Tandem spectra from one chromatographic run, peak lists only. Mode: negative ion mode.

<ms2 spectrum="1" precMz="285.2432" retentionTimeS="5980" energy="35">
<mz>223.279 239.262 241.150 267.045 268.109</mz>
<height>3.0 10.8 8.8 100.0 17.2</height>
</ms2>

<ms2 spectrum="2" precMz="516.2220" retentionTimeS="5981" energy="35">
<mz>261.291 262.283 333.209 364.370 376.299 421.439 428.669 431.979 435.669 455.747 458.552 459.757 470.124 472.352 479.450 480.308 486.201 497.506 498.401 501.365 508.150 514.540</mz>
<height>8.9 5.6 9.0 8.7 10.4 6.2 12.0 14.8 9.6 6.9 9.4 7.3 100.0 17.9 11.8 5.6 6.4 56.0 68.1 17.1 10.0 6.4</height>
</ms2>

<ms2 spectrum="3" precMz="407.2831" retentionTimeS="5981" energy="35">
<mz>389.354</mz>
<height>100.0</height>
</ms2>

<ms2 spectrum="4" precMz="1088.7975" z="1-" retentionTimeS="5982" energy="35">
<mz>670.582 712.429 713.422 742.462 758.637 759.648 760.565 789.762 792.843 835.268 894.710 959.229 1041.412 1043.601 1044.759 1046.068 1054.915 1073.326 1076.561</mz>
<height>6.1 3.3 4.5 5.7 10.4 14.0 11.6 6.0 6.0 4.7 3.1 2.6 2.5 24.0 100.0 3.5 8.1 5.2 3.3</height>
</ms2>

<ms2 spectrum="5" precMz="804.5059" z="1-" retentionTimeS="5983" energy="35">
<mz>474.173 714.667 744.624 758.396 759.503 760.497 777.330 778.413 788.623</mz>
<height>3.4 2.2 2.8 4.0 96.1 100.0 6.9 2.2 6.6</height>
</ms2>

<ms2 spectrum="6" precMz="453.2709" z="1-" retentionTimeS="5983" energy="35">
<mz>408.479 435.533 436.149</mz>
<height>100.0 2.0 4.9</height>
</ms2>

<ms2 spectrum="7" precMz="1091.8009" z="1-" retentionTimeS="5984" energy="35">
<mz>714.077 715.031 716.998 740.148 741.424 758.409 759.431 760.563 761.369 791.752 834.648 908.626 946.566 1002.025 1005.904 1043.907 1044.807 1045.717 1047.616 1072.031 1073.226 1074.161</mz>
<height>40.8 17.2 5.6 8.4 7.2 11.1 27.2 37.5 20.5 8.8 5.5 9.2 7.5 7.3 7.5 32.4 100.0 98.8 10.3 24.6 10.7 11.9</height>
</ms2>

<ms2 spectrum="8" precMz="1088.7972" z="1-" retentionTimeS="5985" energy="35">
<mz>703.435 714.822 758.640 759.383 760.622 940.148 1007.389 1018.564 1026.960 1043.634 1044.738 1045.709 1072.418</mz>
<height>3.1 3.6 14.2 18.0 10.9 5.7 3.4 4.9 2.1 94.5 100.0 5.0 3.8</height>
</ms2>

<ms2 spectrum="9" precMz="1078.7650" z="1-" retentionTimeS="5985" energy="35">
<mz>735.510 748.685 749.660 750.583 984.543 1043.229 1061.973 1062.635</mz>
<height>2.0 31.0 24.1 100.0 3.3 3.0 3.7 2.1</height>
</ms2>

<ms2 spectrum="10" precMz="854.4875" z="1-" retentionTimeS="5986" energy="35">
<mz>478.505 479.258 480.497 524.147 525.224 526.333 758.995 759.704 760.614 808.195 809.505 810.459 837.033 838.472</mz>
<height>3.4 6.1 8.5 15.4 18.8 5.2 5.0 13.0 2.3 3.8 91.3 100.0 2.6 2.1</height>
</ms2>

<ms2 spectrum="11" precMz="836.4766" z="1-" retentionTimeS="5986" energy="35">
<mz>790.587 791.656 818.833 819.688</mz>
<height>100.0 88.8 2.5 2.2</height>
</ms2>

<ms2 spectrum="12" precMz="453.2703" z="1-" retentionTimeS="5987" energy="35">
<mz>407.371 435.212</mz>
<height>100.0 4.0</height>
</ms2>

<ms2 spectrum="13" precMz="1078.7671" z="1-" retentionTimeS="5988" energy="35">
<mz>369.157 667.690 748.500 749.595 750.631 827.887 919.063 1038.088 1054.009 1060.104 1071.593</mz>
<height>2.0 2.2 47.5 54.4 100.0 2.1 3.7 2.1 6.0 3.5 4.1</height>
</ms2>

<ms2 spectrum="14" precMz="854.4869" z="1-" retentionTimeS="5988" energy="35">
<mz>478.240 479.296 480.369 524.178 525.234 526.306 556.299 758.391 759.513 760.496 809.396 810.425 828.280 838.068</mz>
<height>5.7 5.9 9.4 7.6 21.2 8.3 3.5 2.4 8.3 5.7 76.4 100.0 2.0 5.1</height>
</ms2>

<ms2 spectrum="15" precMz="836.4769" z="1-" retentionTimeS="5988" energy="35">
<mz>790.595 791.601 792.647 819.436</mz>
<height>100.0 87.9 4.2 2.0</height>
</ms2>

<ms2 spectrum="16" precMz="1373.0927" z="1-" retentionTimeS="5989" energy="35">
<mz>712.566 743.441 965.220 1042.485 1187.893 1252.208 1333.799 1353.980</mz>
<height>27.2 12.3 2.8 100.0 10.4 7.0 8.6 2.6</height>
</ms2>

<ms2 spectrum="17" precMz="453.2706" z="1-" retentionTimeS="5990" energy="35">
<mz>407.329 435.048</mz>
<height>100.0 4.1</height>
</ms2>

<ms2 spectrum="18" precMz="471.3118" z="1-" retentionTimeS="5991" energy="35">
<mz>319.253 409.361 426.314 427.388 453.442</mz>
<height>2.9 3.5 3.1 100.0 2.3</height>
</ms2>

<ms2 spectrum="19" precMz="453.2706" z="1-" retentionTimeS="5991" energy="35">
<mz>407.462 408.446 436.361</mz>
<height>7.8 100.0 4.9</height>
</ms2>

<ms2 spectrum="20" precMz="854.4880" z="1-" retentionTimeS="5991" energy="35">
<mz>403.177 445.730 479.156 480.360 524.139 525.292 526.253 590.289 594.827 755.548 758.893 759.574 760.389 766.274 767.856 776.232 809.506 810.435 811.085 819.655 824.456 826.924</mz>
<height>2.5 3.1 13.1 17.9 9.8 14.6 9.9 3.2 2.2 3.4 2.8 14.7 3.8 3.7 9.9 2.3 100.0 82.1 6.5 4.1 5.0 2.7</height>
</ms2>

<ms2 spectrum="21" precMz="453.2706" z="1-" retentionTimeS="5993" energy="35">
<mz>407.353 435.046</mz>
<height>100.0 4.5</height>
</ms2>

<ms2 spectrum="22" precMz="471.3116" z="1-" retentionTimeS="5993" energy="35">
<mz>409.365 426.396 427.418</mz>
<height>4.1 3.7 100.0</height>
</ms2>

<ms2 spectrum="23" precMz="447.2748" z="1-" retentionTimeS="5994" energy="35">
<mz>159.990 175.021 279.212 347.415 389.351 415.340 416.377 429.284</mz>
<height>4.2 18.2 3.6 9.7 7.8 100.0 2.0 4.2</height>
</ms2>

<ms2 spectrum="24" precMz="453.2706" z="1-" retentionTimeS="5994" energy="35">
<mz>407.392 408.347 436.272</mz>
<height>20.8 100.0 4.2</height>
</ms2>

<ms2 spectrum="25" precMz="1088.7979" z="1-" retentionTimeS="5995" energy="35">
<mz>712.655 713.538 758.561 759.460 790.572 867.279 877.085 1042.689 1043.615 1071.541</mz>
<height>11.7 6.1 34.8 31.5 4.3 2.8 3.0 67.9 100.0 4.8</height>
</ms2>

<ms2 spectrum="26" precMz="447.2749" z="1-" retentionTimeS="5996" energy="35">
<mz>160.008 174.954 279.340 347.319 389.302 415.371 416.282 429.471</mz>
<height>4.3 25.2 2.8 14.3 4.5 100.0 2.6 3.2</height>
</ms2>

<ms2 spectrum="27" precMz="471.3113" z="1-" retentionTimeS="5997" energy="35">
<mz>319.319 409.384 427.369 453.438</mz>
<height>2.6 3.0 100.0 2.2</height>
</ms2>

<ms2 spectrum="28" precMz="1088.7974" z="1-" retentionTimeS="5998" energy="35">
<mz>517.278 712.650 713.738 740.428 758.595 759.505 775.917 776.984 821.274 1015.988 1022.198 1028.972 1042.658 1043.685 1071.595</mz>
<height>2.5 20.2 7.8 2.1 53.9 27.1 3.3 2.7 2.2 2.8 2.2 3.4 100.0 96.0 9.8</height>
</ms2>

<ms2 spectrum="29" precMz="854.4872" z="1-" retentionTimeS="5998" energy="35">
<mz>478.214 479.290 524.159 525.300 542.009 758.402 759.569 791.699 808.491 809.469 825.938 836.638 837.522</mz>
<height>11.4 5.2 17.1 11.2 2.4 5.3 7.8 4.1 84.5 100.0 2.8 2.8 3.4</height>
</ms2>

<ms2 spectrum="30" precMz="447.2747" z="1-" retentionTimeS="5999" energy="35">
<mz>159.995 174.965 347.366 415.346 416.315 429.360</mz>
<height>3.9 20.8 17.9 100.0 2.2 2.1</height>
</ms2>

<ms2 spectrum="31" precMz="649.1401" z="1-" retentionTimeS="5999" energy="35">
<mz>307.231 325.209 365.319 439.507 449.523 450.372 457.310 491.048 520.936 558.501 565.773 587.836 594.498 595.249 603.329 604.592 605.475 606.514 612.110 616.718 630.920 631.807</mz>
<height>18.3 14.1 10.1 10.0 26.3 18.3 17.6 10.0 13.0 12.6 12.7 16.8 15.8 9.8 19.8 99.3 100.0 24.2 11.9 10.2 40.2 23.7</height>
</ms2>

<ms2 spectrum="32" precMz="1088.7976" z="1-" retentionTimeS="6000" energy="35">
<mz>623.587 709.546 712.615 713.825 740.865 758.516 759.377 788.529 789.670 836.818 849.408 855.531 917.253 981.212 982.262 1009.464 1018.047 1042.770 1043.638 1044.275 1068.623 1070.966</mz>
<height>3.9 3.9 13.7 10.8 6.6 27.3 11.7 6.4 9.4 5.0 10.1 9.4 3.2 3.4 6.3 2.6 4.7 75.8 100.0 18.1 5.2 9.1</height>
</ms2>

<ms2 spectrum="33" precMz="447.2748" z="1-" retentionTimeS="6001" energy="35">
<mz>159.991 174.965 175.967 193.151 347.327 348.355 390.341 415.381 416.446 429.366 431.367</mz>
<height>7.7 22.5 6.0 2.8 16.5 10.1 2.3 100.0 64.3 2.5 3.3</height>
</ms2>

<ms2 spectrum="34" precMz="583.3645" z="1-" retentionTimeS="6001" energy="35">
<mz>241.170 253.286 255.031 265.195 309.243 357.090 363.439 365.108 463.023 473.532 483.506 511.499 519.316 523.085 528.578 531.425 536.663 539.666 540.487 565.260 566.283 569.301</mz>
<height>15.6 21.9 15.1 12.4 46.6 14.5 19.1 38.8 22.2 30.4 16.9 25.7 62.8 16.9 13.5 24.7 88.7 33.8 20.6 100.0 12.2 18.5</height>
</ms2>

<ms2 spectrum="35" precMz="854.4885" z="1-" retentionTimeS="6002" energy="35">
<mz>297.312 451.491 478.378 479.392 481.217 521.461 524.186 525.300 537.962 546.694 555.352 584.640 733.131 757.982 758.791 759.570 808.501 809.478 811.918 819.440 826.337 837.573</mz>
<height>2.3 2.0 9.3 9.3 5.6 3.4 14.1 15.2 2.2 2.5 2.6 3.0 5.0 3.9 12.2 14.1 50.6 100.0 2.7 2.5 3.1 5.4</height>
</ms2>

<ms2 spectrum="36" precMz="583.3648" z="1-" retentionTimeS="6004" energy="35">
<mz>253.305 271.201 309.085 441.418 445.042 447.418 456.542 463.213 475.154 481.031 507.483 511.458 519.587 521.262 536.900 539.355 544.808 564.766 565.442 566.316 567.241 579.683</mz>
<height>19.3 13.4 100.0 15.5 15.2 13.3 10.9 20.4 13.5 12.4 20.1 12.3 21.0 20.3 34.5 39.8 23.0 16.7 59.3 14.4 10.7 11.2</height>
</ms2>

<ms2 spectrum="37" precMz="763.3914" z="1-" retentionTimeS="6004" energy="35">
<mz>314.920 394.040 395.274 417.334 431.344 471.335 505.399 507.357 509.253 539.525 561.438 595.440 615.767 675.435 691.568 709.834 718.679 719.648 731.458 735.060 740.459 745.447</mz>
<height>19.0 16.3 23.9 46.2 25.9 56.1 15.4 22.7 24.8 15.5 39.8 31.4 50.7 48.2 41.3 16.0 14.4 100.0 34.0 25.1 17.5 52.5</height>
</ms2>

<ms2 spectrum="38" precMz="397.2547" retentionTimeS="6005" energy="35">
<mz>190.815 227.165 231.189 299.171 303.283 310.975 323.074 325.338 333.336 337.245 351.276 351.943 353.355 354.208 355.399 356.249 359.192 360.969 369.410 377.387 379.166 380.231</mz>
<height>7.9 4.2 6.8 5.3 11.8 18.1 4.8 100.0 4.8 5.3 11.3 5.4 39.5 20.2 21.8 8.7 7.7 19.9 9.1 44.6 89.3 12.0</height>
</ms2>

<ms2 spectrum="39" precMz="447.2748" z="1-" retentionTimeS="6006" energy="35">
<mz>160.042 174.973 176.081 347.346 348.385 415.388 416.370 429.440</mz>
<height>5.7 22.7 3.0 14.2 5.1 100.0 36.5 2.4</height>
</ms2>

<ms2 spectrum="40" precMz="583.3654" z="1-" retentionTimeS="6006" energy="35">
<mz>253.274 265.312 271.296 299.217 309.218 327.305 329.962 371.920 382.330 383.290 441.229 463.421 473.548 481.572 519.583 527.492 537.001 539.167 540.235 541.938 564.701 565.489</mz>
<height>30.5 4.3 22.3 3.8 100.0 9.6 6.2 3.8 4.8 26.8 4.7 5.4 9.1 6.5 19.7 10.5 52.2 23.4 4.6 6.0 5.1 22.5</height>
</ms2>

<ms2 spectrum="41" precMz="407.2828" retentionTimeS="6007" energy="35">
<mz>389.325</mz>
<height>100.0</height>
</ms2>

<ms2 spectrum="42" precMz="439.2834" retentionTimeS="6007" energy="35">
<mz>200.849 215.018 225.176 273.282 283.154 331.011 353.325 367.381 375.262 377.363 379.388 385.204 392.817 395.171 396.230 403.317 410.987 420.039 421.437 423.356 433.333 435.129</mz>
<height>12.7 13.2 9.9 10.2 23.5 31.6 17.7 45.5 14.5 49.6 47.5 10.9 35.4 100.0 34.6 23.3 13.7 45.1 88.1 10.2 16.4 17.5</height>
</ms2>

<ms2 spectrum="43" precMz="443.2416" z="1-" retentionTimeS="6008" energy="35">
<mz>145.100 179.154 237.257 307.360 337.217 343.386 351.340 353.428 354.943 369.445 371.280 384.050 387.347 388.059 389.340 397.368 398.453 399.218 401.666 407.322 416.359 425.238</mz>
<height>3.2 2.7 2.2 8.9 4.2 2.5 24.5 10.7 3.6 100.0 4.8 2.7 25.1 2.3 9.0 9.0 5.0 13.5 2.8 12.9 3.3 14.8</height>
</ms2>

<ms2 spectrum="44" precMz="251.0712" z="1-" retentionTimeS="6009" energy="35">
<mz>84.865 110.925 129.033 149.144 152.961 155.066 165.917 166.820 191.015 193.995 195.124 202.988 205.234 207.218 208.112 209.241 220.948 222.161 223.161 233.141 236.832</mz>
<height>9.0 4.8 3.2 6.5 12.2 4.5 2.9 5.1 5.4 4.1 5.0 3.2 6.2 69.8 49.7 45.2 5.3 23.3 100.0 72.7 2.7</height>
</ms2>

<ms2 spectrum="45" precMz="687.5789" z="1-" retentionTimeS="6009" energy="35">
<mz>256.317 279.255 280.264 281.284 416.013 424.478 439.513 467.345 487.327 513.745 535.440 580.363 587.556 597.294 631.456 641.164 641.818 643.714 651.280 669.341 671.453 672.324</mz>
<height>3.7 11.9 14.5 4.7 2.8 3.1 2.6 2.9 6.4 4.6 2.8 4.4 2.6 2.5 2.8 7.7 100.0 6.2 5.1 20.1 3.2 10.9</height>
</ms2>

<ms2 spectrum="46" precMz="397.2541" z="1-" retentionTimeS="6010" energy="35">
<mz>194.922 203.046 227.136 231.100 233.293 251.200 262.906 265.326 323.087 324.778 334.915 339.314 343.304 352.696 353.338 355.324 356.359 359.249 361.064 377.460 379.243 380.154</mz>
<height>9.7 3.3 3.5 7.1 7.2 6.1 6.0 4.9 3.0 11.5 8.9 4.4 100.0 15.9 59.4 10.9 8.0 10.3 18.9 20.7 64.4 11.0</height>
</ms2>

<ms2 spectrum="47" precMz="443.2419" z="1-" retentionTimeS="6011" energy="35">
<mz>326.887 335.242 351.388 353.284 355.182 369.366 387.409 389.383 407.342 424.767 425.467</mz>
<height>2.0 2.1 20.2 5.8 2.4 100.0 17.5 4.8 7.3 6.2 3.5</height>
</ms2>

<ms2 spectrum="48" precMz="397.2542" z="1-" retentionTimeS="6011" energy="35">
<mz>194.956 267.154 275.332 309.104 311.187 313.357 317.291 331.261 333.861 335.020 337.042 337.692 343.360 351.334 353.238 354.110 360.978 367.296 377.405 378.704 379.389 380.426</mz>
<height>6.2 7.0 10.9 13.5 9.4 7.1 5.3 6.8 5.2 4.9 8.9 6.1 67.1 24.6 43.2 31.5 11.3 9.6 24.7 5.7 100.0 13.0</height>
</ms2>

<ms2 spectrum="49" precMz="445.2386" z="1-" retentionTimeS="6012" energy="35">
<mz>237.237 335.082 345.292 352.683 370.291 371.457 373.381 381.037 383.216 387.207 388.310 389.159 389.769 399.307 400.442 401.339 407.484 408.432 426.458 427.445 429.378 439.396</mz>
<height>5.3 4.0 6.7 7.7 61.2 7.3 5.1 100.0 9.6 3.7 7.3 4.9 3.2 5.4 4.7 15.2 5.4 7.4 3.7 19.1 3.9 4.1</height>
</ms2>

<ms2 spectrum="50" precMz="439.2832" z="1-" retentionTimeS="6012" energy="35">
<mz>245.034 265.050 310.997 331.120 341.107 349.338 360.899 365.237 367.222 375.363 379.387 385.453 393.073 394.691 395.441 402.967 407.210 411.475 420.791 422.920 423.742 424.347</mz>
<height>12.6 8.2 21.7 14.0 8.4 21.4 15.6 20.6 22.1 8.4 25.8 8.6 16.8 32.1 100.0 24.9 20.1 22.1 84.7 25.4 19.6 9.0</height>
</ms2>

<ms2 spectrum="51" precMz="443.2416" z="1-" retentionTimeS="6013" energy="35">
<mz>335.282 351.400 353.407 355.323 369.396 381.335 387.354 389.362 397.210 398.455 399.476 407.356 424.514 425.286 427.868</mz>
<height>2.3 18.6 3.9 3.2 100.0 2.6 12.9 2.7 4.3 2.1 4.6 9.0 3.4 4.0 2.6</height>
</ms2>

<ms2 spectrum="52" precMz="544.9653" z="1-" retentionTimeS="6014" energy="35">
<mz>473.574 481.135 498.837 499.481 500.343 501.321 510.535 526.404 527.518</mz>
<height>2.0 100.0 4.9 13.0 14.6 8.2 2.1 2.8 7.3</height>
</ms2>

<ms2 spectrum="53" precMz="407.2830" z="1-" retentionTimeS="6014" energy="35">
<mz>389.334</mz>
<height>100.0</height>
</ms2>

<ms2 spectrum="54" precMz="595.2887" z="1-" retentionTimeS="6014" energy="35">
<mz>223.005 241.135 258.891 315.183 333.036 365.301 389.370 422.056 481.294 507.363 527.039 531.198 535.372 541.337 548.764 551.105 557.314 565.527 576.436 577.557 578.592 579.527</mz>
<height>26.4 69.0 4.7 100.0 4.8 4.4 10.8 5.0 7.5 4.2 12.2 27.9 4.9 22.1 9.2 15.4 6.4 4.1 9.3 37.8 12.0 9.6</height>
</ms2>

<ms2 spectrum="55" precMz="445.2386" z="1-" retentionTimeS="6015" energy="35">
<mz>203.167 250.108 345.189 351.354 353.244 354.827 370.441 371.268 373.446 381.159 382.157 383.326 399.465 401.354 407.423 408.404 409.287 416.940 426.292 427.511 429.181 439.110</mz>
<height>6.7 3.9 6.4 6.2 5.5 4.4 99.7 18.2 4.3 100.0 4.7 16.7 4.2 45.7 14.4 7.6 18.5 10.0 6.8 18.0 3.9 6.5</height>
</ms2>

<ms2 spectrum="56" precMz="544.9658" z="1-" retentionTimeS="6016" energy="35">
<mz>269.151 467.255 481.016 498.583 499.385 500.384 501.421 526.442</mz>
<height>3.2 2.4 100.0 3.3 10.5 16.4 6.4 3.8</height>
</ms2>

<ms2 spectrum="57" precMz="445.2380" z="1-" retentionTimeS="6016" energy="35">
<mz>198.149 258.225 275.220 335.275 352.435 356.363 359.235 370.379 371.351 373.266 381.069 383.326 385.207 399.290 400.373 401.412 407.267 408.395 417.510 426.253 427.274 429.148</mz>
<height>4.0 4.0 8.5 4.6 22.6 7.3 4.4 100.0 11.6 3.9 90.9 14.3 3.8 3.6 8.2 24.4 20.8 9.4 5.3 12.8 31.0 6.2</height>
</ms2>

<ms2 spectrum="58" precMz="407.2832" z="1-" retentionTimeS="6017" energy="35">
<mz>389.366</mz>
<height>100.0</height>
</ms2>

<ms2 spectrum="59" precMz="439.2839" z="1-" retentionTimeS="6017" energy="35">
<mz>151.841 163.830 178.012 193.107 217.219 281.264 283.159 299.164 355.205 359.256 365.261 367.063 371.364 385.067 392.799 395.184 397.324 403.411 407.795 409.284 419.779 421.448</mz>
<height>6.5 12.1 9.8 9.3 7.0 5.5 9.7 9.3 23.2 5.8 7.6 16.7 8.8 6.8 8.9 41.0 5.9 23.8 5.8 17.8 18.6 100.0</height>
</ms2>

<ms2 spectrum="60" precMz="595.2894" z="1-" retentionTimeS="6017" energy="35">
<mz>223.086 241.058 279.270 315.164 333.113 337.155 415.181 431.353 511.485 523.511 531.121 532.682 536.520 541.531 549.551 550.393 551.356 558.396 576.346 577.406 578.518 579.596</mz>
<height>65.9 100.0 48.1 89.1 11.2 6.5 7.6 6.3 5.7 7.6 19.7 6.5 10.0 18.1 12.1 10.3 7.5 8.1 10.1 43.6 26.0 6.0</height>
</ms2>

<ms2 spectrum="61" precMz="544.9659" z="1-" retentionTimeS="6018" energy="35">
<mz>269.194 481.125 487.650 498.414 499.330 500.269 501.313 526.314 527.528</mz>
<height>2.6 100.0 2.0 2.3 5.4 13.4 3.6 3.0 2.4</height>
</ms2>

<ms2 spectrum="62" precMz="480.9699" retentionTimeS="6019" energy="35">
<mz>169.048 218.905 231.251 281.134 313.178 331.092 332.201 378.889 381.150 418.356 419.443 424.465 434.497 435.518 436.977 437.667 444.364 449.406 450.210 453.488 463.524 466.505</mz>
<height>44.2 11.3 8.5 100.0 9.1 84.2 5.8 5.7 5.0 7.4 15.2 5.7 53.7 32.6 12.1 7.6 5.2 15.5 5.0 11.1 40.5 10.4</height>
</ms2>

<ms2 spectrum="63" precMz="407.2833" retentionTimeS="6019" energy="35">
<mz>389.339</mz>
<height>100.0</height>
</ms2>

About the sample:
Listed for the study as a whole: Petroselinum crispum, blank sample
MS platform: LTQ-FT (Thermo Fisher Scientific)
Run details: cultivar: Paramount; tissue: root; treatment: cultivation shelf grown, 15N labeled
Data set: LC-MS analysis of parsley
Repository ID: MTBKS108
